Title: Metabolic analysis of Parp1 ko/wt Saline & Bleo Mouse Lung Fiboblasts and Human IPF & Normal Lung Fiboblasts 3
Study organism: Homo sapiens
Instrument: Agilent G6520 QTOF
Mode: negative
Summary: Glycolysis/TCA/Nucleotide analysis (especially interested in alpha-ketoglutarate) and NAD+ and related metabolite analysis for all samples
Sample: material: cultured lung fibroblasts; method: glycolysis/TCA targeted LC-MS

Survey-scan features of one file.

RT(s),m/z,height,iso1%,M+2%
94,679.514,6.5e3,-,-
95,675.513,6.4e3,42,54
96,703.549,1.4e4,50,21
96,165.040,1.1e4,17,9
96,699.518,4.8e3,44,-
96,701.532,4.8e3,45,-
97,239.059,1.3e4,-,-
97,313.078,9.5e3,32,18
97,223.027,8.6e3,20,14
97,653.527,5.0e3,-,-
98,572.479,2.0e4,40,40
98,682.581,5.8e3,48,-
98,586.495,5.4e3,41,41
98,570.465,3.7e3,44,-
99,437.288,1.8e4,28,18
99,461.289,6.6e3,29,-
100,479.219,7.8e3,30,35
100,415.303,7.7e3,29,-
100,413.274,4.2e3,-,-
112,530.300,1.8e4,28,37
113,556.325,8.0e3,31,103
114,554.344,3.3e4,28,-
114,578.338,4.6e3,45,-
114,480.306,3.9e3,-,-
115,582.374,1.6e4,32,18
115,580.355,5.3e3,42,-
117,838.560,8.1e3,49,-
118,790.559,1.8e5,45,-
118,818.590,1.1e5,44,22
118,816.573,6.3e4,52,-
118,761.580,5.1e4,48,-
118,764.544,5.0e4,43,-
118,840.573,5.0e4,50,-
118,864.575,2.8e4,56,-
118,766.527,2.6e4,44,102
118,866.588,1.9e4,48,-
118,788.545,9.7e3,-,-
118,770.531,9.0e3,-,-
118,892.605,8.0e3,56,-
118,824.580,5.9e3,49,88
118,740.507,5.7e3,47,-
118,796.555,5.4e3,-,-
118,814.556,5.4e3,-,-
118,802.583,4.2e3,-,-
118,850.600,3.6e3,52,109
119,792.574,2.6e5,43,16
119,868.607,2.7e4,-,-
119,844.608,2.3e4,-,-
119,846.628,1.7e4,57,32
119,804.590,5.8e3,57,-
119,737.534,5.2e3,-,-
119,894.618,5.1e3,41,-
119,822.588,4.0e3,-,-
120,789.599,8.0e3,-,-
120,718.541,4.8e3,55,-
120,742.528,3.8e3,-,-
121,629.498,1.7e4,-,-
121,746.512,1.3e4,56,-
121,776.569,1.3e4,52,85
121,748.528,1.1e4,56,-
121,716.532,5.2e3,-,-
121,738.516,5.2e3,64,-
121,772.533,4.3e3,57,-
122,722.511,1.3e4,62,29
122,750.541,1.3e4,48,30
122,603.473,9.6e3,41,35
122,631.493,6.7e3,36,-
122,595.513,5.9e3,-,-
123,703.551,1.8e5,-,-
123,596.524,1.4e5,40,16
123,610.540,4.8e4,44,13
123,679.542,4.4e4,-,-
123,627.516,4.2e4,50,-
123,651.518,3.7e4,-,-
123,871.690,2.9e4,49,38
123,625.512,2.7e4,-,-
123,677.529,2.2e4,-,-
123,758.577,1.3e4,66,33
123,795.588,1.1e4,-,-
123,650.578,8.6e3,-,-
123,724.647,8.2e3,-,-
123,774.546,7.5e3,58,-
123,732.595,5.5e3,-,-
123,725.641,4.3e3,-,-
123,649.499,4.2e3,-,-
123,689.546,4.0e3,-,-
123,623.526,3.9e3,-,-
124,706.634,2.2e5,45,-
124,704.595,1.1e5,47,-
124,653.536,7.3e4,49,22
124,680.592,4.7e4,-,-
124,675.517,3.5e4,46,-
124,701.534,3.2e4,-,-
124,678.594,2.5e4,-,-
124,624.555,2.2e4,-,-
124,652.561,2.1e4,-,-
124,702.558,1.5e4,-,-
124,870.683,1.5e4,-,-
124,692.620,1.1e4,51,-
124,731.580,9.6e3,-,-
124,694.633,9.3e3,45,28
124,599.520,8.2e3,-,-
124,659.527,7.1e3,44,41
124,673.501,5.6e3,49,-
124,826.648,4.6e3,-,-
124,726.647,4.1e3,-,-
124,582.512,4.0e3,59,34
124,715.558,3.9e3,-,-
125,729.565,1.4e4,54,-
125,722.660,9.7e3,57,-
125,734.660,5.2e3,-,-
125,718.550,4.1e3,-,-
125,666.617,3.7e3,-,-
126,708.647,9.4e4,42,14
126,536.503,3.4e4,38,16
126,550.518,1.2e4,42,-
126,808.663,1.0e4,58,-
126,810.679,1.0e4,52,-
126,828.639,3.5e3,50,-
127,59.014,4.1e4,-,-
127,255.232,2.9e4,19,-
127,644.596,2.2e4,47,-
127,648.626,2.1e4,42,-
127,727.552,1.6e4,53,-
127,281.248,1.5e4,24,-
127,594.509,1.4e4,-,-
127,626.517,1.3e4,-,-
127,303.232,1.1e4,22,-
127,463.304,9.4e3,34,-
127,725.533,8.9e3,-,-
127,465.320,7.7e3,32,-
127,622.543,6.7e3,-,-
127,726.553,6.6e3,-,-
127,782.649,5.7e3,58,28
127,827.624,5.6e3,-,-
127,664.619,5.2e3,-,-
127,592.564,4.5e3,-,-
128,437.289,6.0e4,27,-
128,646.612,5.4e4,45,-
128,415.304,3.7e4,28,-
128,699.524,2.7e4,56,-
128,389.289,2.2e4,25,-
128,461.289,1.8e4,33,-
128,413.285,1.7e4,31,-
128,283.263,1.3e4,24,-
128,698.567,1.1e4,-,-
128,439.301,1.1e4,28,24
128,285.222,9.8e3,23,-
128,620.596,8.6e3,41,-
128,279.232,6.2e3,24,-
128,618.581,5.8e3,-,-
128,429.371,5.3e3,38,-
128,564.534,5.3e3,45,-
128,534.488,4.4e3,-,-
128,253.216,4.3e3,27,-
128,239.155,3.9e3,-,-
129,417.318,9.1e3,26,-
129,387.275,5.3e3,31,-
134,174.016,9.0e3,-,-
134,193.070,3.5e3,-,-
137,473.216,1.3e4,-,-
138,445.185,3.2e4,27,7
138,224.028,5.6e3,-,-
140,313.077,2.6e4,34,18
140,297.046,7.4e3,-,-
140,474.220,3.7e3,-,-
141,239.059,4.2e4,23,12
141,165.040,3.2e4,16,9
141,223.027,2.8e4,-,-
141,149.009,6.1e3,17,-
141,91.022,5.9e3,-,-
141,225.026,3.8e3,-,-
142,253.092,5.0e3,-,-
143,123.044,6.3e4,7,-
143,121.030,2.8e4,9,-
144,199.076,1.5e4,14,-
145,682.587,9.2e4,46,-
145,684.596,5.6e4,40,25
145,680.570,4.0e4,-,-
145,586.495,2.4e4,39,41
145,681.559,2.0e4,-,-
145,656.565,1.5e4,-,-
145,575.483,1.2e4,-,-
145,657.554,7.6e3,-,-
145,570.465,7.2e3,42,-
145,658.569,5.9e3,-,-
145,698.614,4.4e3,-,-
145,670.586,4.3e3,-,-
145,668.577,3.7e3,50,-
146,572.480,7.2e4,39,41
146,600.510,1.1e4,-,-
146,601.491,5.7e3,-,-
147,679.508,2.6e4,-,-
147,658.564,5.2e3,-,-
148,421.141,7.0e3,23,37
148,391.259,6.3e3,28,-
148,677.488,5.6e3,-,-
148,602.506,5.1e3,-,-
148,215.032,4.3e3,-,-
148,576.488,3.7e3,28,-
149,627.482,6.6e3,-,-
150,479.219,8.7e4,28,36
151,959.977,4.3e3,17,-
152,119.036,3.3e5,7,-
152,940.000,2.5e4,21,3
152,727.992,2.2e4,15,-
152,966.996,2.1e4,-,-
152,982.992,1.7e4,26,5
152,855.977,1.6e4,21,37
152,998.015,9.2e3,-,-
152,896.015,8.3e3,25,-
152,827.985,7.3e3,19,-
152,581.957,4.4e3,-,-
152,715.972,4.0e3,-,-
153,261.061,4.5e3,-,-
153,959.973,4.3e3,19,-
156,955.972,5.1e5,19,33
156,996.011,2.4e5,22,-
156,530.300,1.4e4,24,35
156,769.531,1.2e4,-,-
156,796.549,6.7e3,42,-
156,558.329,5.9e3,27,33
156,967.998,4.2e3,-,-
156,1033.986,4.1e3,34,-
156,755.984,3.5e3,21,41
157,153.055,2.5e4,9,-
157,409.310,1.5e4,29,-
158,554.344,3.8e4,28,-
158,229.086,3.6e4,16,3
158,582.376,1.5e4,30,11
158,706.633,7.9e3,50,-
158,596.525,6.3e3,42,-
158,703.540,4.6e3,-,-
158,704.603,3.7e3,-,-
159,259.097,3.4e4,19,-
159,761.555,1.8e4,-,-
159,818.583,1.5e4,50,42
159,816.564,1.1e4,-,-
159,800.558,1.0e4,52,-
159,798.545,8.9e3,48,-
159,814.540,4.5e3,65,-
159,846.621,3.5e3,57,49
160,774.543,3.9e5,46,-
160,772.528,2.8e5,50,-
160,790.540,2.6e5,47,-
160,776.557,1.7e5,42,-
160,792.556,1.2e5,41,-
160,788.524,1.1e5,48,-
160,770.521,2.4e4,51,-
160,802.572,1.8e4,49,-
160,786.510,1.2e4,51,-
160,804.582,1.0e4,45,-
160,844.605,3.8e3,-,-
161,760.521,2.4e4,-,-
161,745.517,5.2e3,-,-
162,746.513,8.0e5,48,-
163,762.509,2.5e5,47,-
164,748.527,5.5e5,43,-
164,764.523,1.7e5,41,-
164,327.232,4.1e3,25,-
165,778.571,6.5e4,43,21
165,720.496,5.0e4,44,-
165,794.567,4.6e4,44,17
165,806.588,4.1e3,-,-
166,722.513,6.3e5,45,17
166,750.543,4.2e5,43,15
166,766.538,3.1e5,44,18
166,738.507,1.7e5,45,28
166,736.506,4.2e4,43,-
166,734.509,6.2e3,-,-
166,303.232,4.7e3,20,-
169,289.107,2.2e4,16,3
169,712.495,6.0e3,45,-
170,714.507,5.2e4,44,-
170,726.541,3.8e4,44,-
170,698.511,2.2e4,-,-
171,742.537,4.9e4,45,-
171,672.496,1.1e4,45,-
172,688.491,2.0e4,42,-
172,782.547,4.1e3,41,36
173,716.521,5.9e4,41,18
174,700.527,7.5e4,43,14
174,770.546,8.9e3,-,-
174,111.019,3.5e3,-,-
175,728.554,1.9e4,-,-
176,744.550,2.9e4,42,-
176,761.567,5.9e3,-,-
180,302.065,6.6e3,17,34
182,498.928,6.2e3,-,-
182,319.118,4.6e3,-,-
183,729.557,9.2e3,42,-
183,134.048,6.8e3,-,-
183,253.092,5.7e3,-,-
186,865.501,9.8e4,54,-
186,867.514,5.1e4,43,-
187,326.109,6.2e3,-,-
188,841.501,2.8e4,53,-
189,843.515,1.7e4,48,-
189,839.486,1.1e4,60,-
189,709.485,4.7e3,51,-
190,819.517,9.3e4,48,-
190,821.531,4.7e4,41,22
190,791.522,1.4e4,-,-
190,281.035,5.3e3,12,-
191,817.502,4.5e4,50,-
191,673.481,2.2e4,50,-
191,699.498,1.7e4,-,-
191,279.038,1.4e4,-,-
191,815.486,4.6e3,-,-
191,713.510,3.5e3,-,-
192,243.061,2.0e4,-,-
193,675.497,8.5e3,33,-
194,687.497,7.1e3,-,-
194,685.481,6.4e3,45,-
196,659.467,8.9e3,44,-
196,464.312,7.5e3,-,-
196,661.479,6.2e3,-,-
198,462.297,6.0e3,-,-
200,588.460,6.0e3,45,-
201,480.308,3.0e4,28,-
201,436.282,2.5e4,26,9
201,500.276,1.2e4,29,15
201,524.276,9.0e3,32,-
202,574.450,9.2e3,37,13
202,618.475,7.1e3,41,-
203,478.293,1.0e4,35,-
203,602.449,5.3e3,-,-
205,421.225,1.0e5,22,8
205,604.459,1.4e4,39,16
206,452.277,2.9e4,26,6
207,465.303,1.3e5,31,10
207,799.542,9.1e3,-,-
207,590.447,5.4e3,33,14
210,793.503,2.5e5,46,-
210,795.516,1.4e5,41,-
210,797.530,5.3e4,42,-
212,769.502,2.1e5,45,-
213,773.532,7.8e4,-,-
213,767.493,3.9e4,48,-
213,762.525,5.3e3,-,-
213,759.519,4.0e3,-,-
215,744.507,1.3e4,-,-
215,761.543,5.8e3,-,-
215,293.178,4.5e3,21,-
216,747.518,9.8e5,43,11
216,745.502,6.4e5,45,-
216,743.487,2.8e4,-,-
217,733.501,9.7e3,44,-
217,735.514,3.9e3,-,-
218,719.486,3.6e5,40,-
219,721.501,4.2e5,42,-
219,717.475,1.5e4,39,-
220,693.470,4.2e4,40,10
220,339.199,8.4e3,26,11
220,707.485,4.2e3,44,-
221,691.455,4.0e3,45,-
224,265.147,1.3e4,14,8
226,325.184,1.6e4,24,9
227,367.356,8.5e3,33,-
230,365.341,1.3e4,-,-
231,311.168,1.6e4,21,7
232,242.077,4.6e3,-,-
233,366.344,3.8e3,-,-
233,390.265,3.6e3,33,-
234,113.023,4.3e3,-,-
235,388.251,5.8e3,-,-
235,339.325,5.4e3,28,-
236,363.325,3.9e3,33,-
238,359.294,7.3e3,-,-
239,337.310,1.0e4,27,-
239,134.047,4.5e3,-,-
241,311.294,1.5e4,25,-
241,357.278,8.1e3,29,-
241,297.152,5.6e3,-,-
241,362.236,4.7e3,-,-
241,275.167,4.1e3,16,-
241,335.294,3.9e3,-,-
242,217.029,1.3e4,8,-
242,89.024,6.0e3,-,-
243,721.324,4.6e3,-,-
245,215.032,3.5e4,8,-
245,355.263,8.0e3,32,-
246,331.263,7.6e4,24,-
246,309.279,3.6e4,24,-
246,333.276,8.6e3,-,-
246,248.971,4.5e3,-,-
248,367.234,3.8e3,-,-
249,297.279,1.0e4,-,-
249,507.295,6.6e3,36,-
250,365.217,7.7e3,-,-
250,308.267,6.3e3,-,-
252,327.232,3.0e5,24,-
252,329.247,1.6e5,22,-
252,363.209,1.2e4,27,-
252,463.325,8.5e3,-,-
255,307.263,2.7e4,-,-
255,379.250,5.7e3,31,14
257,295.263,5.0e3,25,-
259,283.264,9.2e5,19,2
259,305.247,9.1e4,20,-
